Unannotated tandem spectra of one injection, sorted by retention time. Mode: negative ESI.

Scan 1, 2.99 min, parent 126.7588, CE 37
S (50-100%) at m/z 126.9054.
W (0-10%) at m/z 127.0484.

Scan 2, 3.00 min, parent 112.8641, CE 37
S (50-100%) at m/z 84.9910; 57.0071; 52.3778; 92.3937; 58.1803.

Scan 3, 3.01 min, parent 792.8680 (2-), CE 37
S (50-100%) at m/z 112.9860.
M (10-50%) at m/z 248.9611; 316.9490; 180.9736; 384.9370.
W (0-10%) at m/z 452.9216.

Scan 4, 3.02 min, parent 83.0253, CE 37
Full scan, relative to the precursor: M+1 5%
S (50-100%) at m/z 83.0251.
M (10-50%) at m/z 52.1853; 66.9351; 80.7489.

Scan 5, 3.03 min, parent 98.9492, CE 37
S (50-100%) at m/z 98.9492.
W (0-10%) at m/z 82.9544; 93.0656; 52.0115; 72.9395; 71.0931.

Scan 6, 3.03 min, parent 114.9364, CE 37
S (50-100%) at m/z 114.9366.
W (0-10%) at m/z 66.4672; 88.8603; 59.4483.

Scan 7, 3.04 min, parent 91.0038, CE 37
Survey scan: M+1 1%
S (50-100%) at m/z 60.2773; 67.7327; 77.5165; 80.8312; 77.1785; 51.1885; 50.3107.

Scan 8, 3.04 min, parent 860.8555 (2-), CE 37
S (50-100%) at m/z 112.9858.
M (10-50%) at m/z 248.9612; 316.9492; 384.9375; 180.9732.
W (0-10%) at m/z 452.9247; 520.9077; 72.6867.

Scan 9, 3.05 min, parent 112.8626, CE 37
S (50-100%) at m/z 84.9910.
M (10-50%) at m/z 104.4620.

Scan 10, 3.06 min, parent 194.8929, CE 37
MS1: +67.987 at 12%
S (50-100%) at m/z 126.9054.
W (0-10%) at m/z 70.5908; 194.8931.

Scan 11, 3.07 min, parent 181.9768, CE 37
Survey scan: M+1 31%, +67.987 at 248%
S (50-100%) at m/z 113.9894; 71.6435.
M (10-50%) at m/z 112.9859; 97.3880; 120.8538.

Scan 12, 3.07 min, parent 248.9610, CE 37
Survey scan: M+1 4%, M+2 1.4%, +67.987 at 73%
S (50-100%) at m/z 70.9885; 114.9901; 112.9859.
M (10-50%) at m/z 195.9336.

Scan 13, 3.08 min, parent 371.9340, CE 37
S (50-100%) at m/z 126.9053.
M (10-50%) at m/z 89.2087; 200.8588; 129.8033; 130.8206.
W (0-10%) at m/z 105.8280; 71.3272; 53.5149.

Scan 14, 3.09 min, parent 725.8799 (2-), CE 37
S (50-100%) at m/z 112.9860.
M (10-50%) at m/z 248.9608; 316.9496; 249.9650; 180.9742; 113.9895; 317.9529.
W (0-10%) at m/z 858.2921; 384.9426; 392.6681; 218.8388; 117.3703; 146.4915; 146.5027; 464.1577; 1197.5104; 72.9699; 385.9390; 56.7409; 89.8124; 292.7455; 427.2661; 154.6399; 73.6874; 124.0090; 298.5169; 50.2640; 393.5581.

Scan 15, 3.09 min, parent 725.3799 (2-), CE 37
S (50-100%) at m/z 112.9859.
M (10-50%) at m/z 248.9612; 316.9491; 180.9736; 384.9368.
W (0-10%) at m/z 452.9240.

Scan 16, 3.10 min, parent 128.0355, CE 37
S (50-100%) at m/z 72.1021; 128.0353; 65.9940.
M (10-50%) at m/z 50.5075; 96.5768.

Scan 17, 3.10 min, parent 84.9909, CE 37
S (50-100%) at m/z 65.7760; 67.4244; 60.4910; 82.0136.

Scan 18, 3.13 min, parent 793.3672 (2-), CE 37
S (50-100%) at m/z 112.9858; 248.9610.
M (10-50%) at m/z 316.9489; 384.9367; 180.9734.
W (0-10%) at m/z 452.9240.

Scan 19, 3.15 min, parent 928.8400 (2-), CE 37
S (50-100%) at m/z 112.9860.
M (10-50%) at m/z 248.9612; 316.9496; 384.9370; 97.3861; 180.9737.
W (0-10%) at m/z 452.9253; 520.9144; 1346.0604; 181.5521.

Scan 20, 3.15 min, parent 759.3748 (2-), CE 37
S (50-100%) at m/z 112.9860.
M (10-50%) at m/z 248.9611; 316.9488; 180.9737.
W (0-10%) at m/z 71.2263; 384.9365; 97.3868; 452.9262; 1283.3540; 441.1103; 1011.5291; 225.4144; 1504.1229; 91.5972.

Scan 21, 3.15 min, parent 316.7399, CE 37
S (50-100%) at m/z 112.9860.
W (0-10%) at m/z 180.9736; 316.7416.

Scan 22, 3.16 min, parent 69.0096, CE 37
S (50-100%) at m/z 69.0094; 54.2939; 54.1546; 66.6678; 65.0637.
M (10-50%) at m/z 61.0141.

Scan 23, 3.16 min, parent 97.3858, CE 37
S (50-100%) at m/z 67.9970; 91.1038; 82.9021.

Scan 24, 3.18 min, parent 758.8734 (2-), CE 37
S (50-100%) at m/z 112.9859.
M (10-50%) at m/z 248.9613; 70.4875; 316.9484; 180.9732.
W (0-10%) at m/z 384.9368; 452.9248; 97.3832; 97.3896; 189.4578; 284.7368; 1338.3079; 376.5526; 163.2482; 193.7546; 156.1221.

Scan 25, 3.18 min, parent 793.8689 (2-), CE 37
S (50-100%) at m/z 112.9860.
M (10-50%) at m/z 248.9617; 316.9495; 180.9736; 317.9516.
W (0-10%) at m/z 249.9648; 113.9895; 384.9399; 1241.8596; 385.9396; 191.6740; 440.6823; 253.4330; 660.6838; 138.2715; 152.7103; 307.0610; 135.3578.

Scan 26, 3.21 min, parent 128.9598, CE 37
S (50-100%) at m/z 72.6847; 70.7909; 70.0268; 84.0458; 66.3150.

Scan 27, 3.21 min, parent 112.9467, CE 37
S (50-100%) at m/z 84.9909; 71.7154; 97.3841.
M (10-50%) at m/z 54.4347; 82.8455.

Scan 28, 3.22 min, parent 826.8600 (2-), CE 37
S (50-100%) at m/z 112.9859.
M (10-50%) at m/z 248.9614; 316.9480; 180.9734.
W (0-10%) at m/z 72.1212; 384.9391; 520.9141; 1584.3783; 552.8773; 570.2688; 261.5803; 189.5534; 316.9176; 431.2407; 463.4088; 63.9469; 195.3661.

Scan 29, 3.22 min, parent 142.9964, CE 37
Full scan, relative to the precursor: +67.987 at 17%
S (50-100%) at m/z 75.0088; 71.0283.
M (10-50%) at m/z 71.0323; 107.1030.

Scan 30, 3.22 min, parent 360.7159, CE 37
S (50-100%) at m/z 360.7152; 126.9050.
M (10-50%) at m/z 150.0863; 108.7388; 64.3000; 213.3939; 50.7186; 63.5885.

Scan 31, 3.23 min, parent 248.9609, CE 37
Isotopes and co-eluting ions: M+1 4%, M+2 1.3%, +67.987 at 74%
S (50-100%) at m/z 112.9859.

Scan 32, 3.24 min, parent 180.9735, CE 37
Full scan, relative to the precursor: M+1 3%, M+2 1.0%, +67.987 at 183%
S (50-100%) at m/z 112.9859.

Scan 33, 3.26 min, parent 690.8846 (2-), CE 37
S (50-100%) at m/z 112.9859.
M (10-50%) at m/z 248.9610; 316.9485.
W (0-10%) at m/z 180.9740; 72.6857; 384.9377; 97.3861; 665.3522; 662.1671; 513.8271; 166.4323; 217.9328; 56.6813; 434.9932; 143.7822; 57.5707.

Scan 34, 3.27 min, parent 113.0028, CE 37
S (50-100%) at m/z 84.9909; 83.4713; 83.6543.
M (10-50%) at m/z 80.3412.

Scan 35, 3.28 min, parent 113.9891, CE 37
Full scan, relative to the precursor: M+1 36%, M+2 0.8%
S (50-100%) at m/z 71.4619; 71.4577.
M (10-50%) at m/z 97.3832; 82.2375; 60.7616; 69.5203; 80.8632; 68.1915; 77.7213.

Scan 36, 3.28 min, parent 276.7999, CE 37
S (50-100%) at m/z 126.9053; 276.7988.
W (0-10%) at m/z 168.1940; 63.9247.

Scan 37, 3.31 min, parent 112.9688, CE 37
S (50-100%) at m/z 84.9909.
M (10-50%) at m/z 98.3900; 76.0747; 63.8719; 87.1085; 50.8791; 55.6190.

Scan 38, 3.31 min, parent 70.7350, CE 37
S (50-100%) at m/z 59.2682; 56.8634.

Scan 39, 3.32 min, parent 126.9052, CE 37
S (50-100%) at m/z 126.9053.
W (0-10%) at m/z 70.4894.

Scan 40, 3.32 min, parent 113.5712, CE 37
S (50-100%) at m/z 84.3840; 99.7487; 111.9076; 51.5383; 56.1176.

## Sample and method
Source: Mus musculus
Mass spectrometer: Thermo Q Exactive Plus Orbitrap
Run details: material: primary hepatocytes; genotype: GLS2 knockout; time: 60 min after glutamine; treatment: 5 mM glutamine resupply after glutamine-free medium; chromatography: Other; HILICpak VT50 2D column (150 mm x 2.0 mm, 5 µm particle size, Shodex, Japan)
Title: GLS2KO vs WT mouse hepatocytes
